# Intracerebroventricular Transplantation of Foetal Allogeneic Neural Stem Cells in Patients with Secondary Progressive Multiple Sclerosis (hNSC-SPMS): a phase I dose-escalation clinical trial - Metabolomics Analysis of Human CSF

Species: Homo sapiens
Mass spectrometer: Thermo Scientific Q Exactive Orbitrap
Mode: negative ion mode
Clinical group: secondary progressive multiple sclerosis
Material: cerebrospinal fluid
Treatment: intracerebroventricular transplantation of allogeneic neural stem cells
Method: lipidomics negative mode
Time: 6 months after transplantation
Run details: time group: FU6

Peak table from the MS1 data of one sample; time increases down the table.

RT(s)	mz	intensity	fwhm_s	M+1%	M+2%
3	374.0454	9.0e3	6	-	-
4	225.1355	8.3e3	5	-	-
4	508.1214	9.1e3	4	-	-
4	245.1296	8.0e3	3	-	-
5	252.1719	7.2e3	3	-	-
5	179.0563	6.7e3	2	-	-
5	176.8582	7.9e3	3	-	-
5	203.1185	6.9e3	3	-	-
6	148.0869	8.2e3	6	-	-
6	595.1015	8.1e3	4	-	-
7	522.0838	9.9e3	6	-	-
7	333.1936	8.1e3	6	-	-
7	132.9223	7.2e3	2	-	-
7	524.1359	8.4e3	5	-	-
8	271.1203	9.7e3	5	-	-
8	238.9898	9.4e3	3	-	-
8	227.1033	9.1e3	2	-	-
8	184.0095	7.6e3	6	-	-
8	167.0897	1.1e4	3	-	-
8	253.1197	9.3e3	3	-	-
8	177.0855	9.0e3	2	-	-
8	163.0504	8.8e3	7	-	-
8	183.1020	8.7e3	4	-	-
8	232.1553	8.0e3	2	-	-
8	201.1029	8.0e3	4	-	-
8	156.0769	7.3e3	2	-	-
8	155.0605	6.9e3	6	-	-
8	149.0346	6.8e3	3	-	-
8	173.0461	7.8e3	4	-	-
12	645.1314	1.1e5	8	-	-
13	580.5601	1.1e5	5	-	-
15	474.7974	1.1e5	6	-	-
15	282.9488	9.4e4	6	-	-
15	450.9516	9.4e4	6	-	-
15	264.8978	9.1e4	5	-	-
16	794.7346	1.1e5	5	-	-
16	508.7111	1.1e5	5	-	-
16	324.8534	1.1e5	5	-	-
16	426.7084	1.1e5	5	-	-
16	608.5977	1.1e5	5	-	-
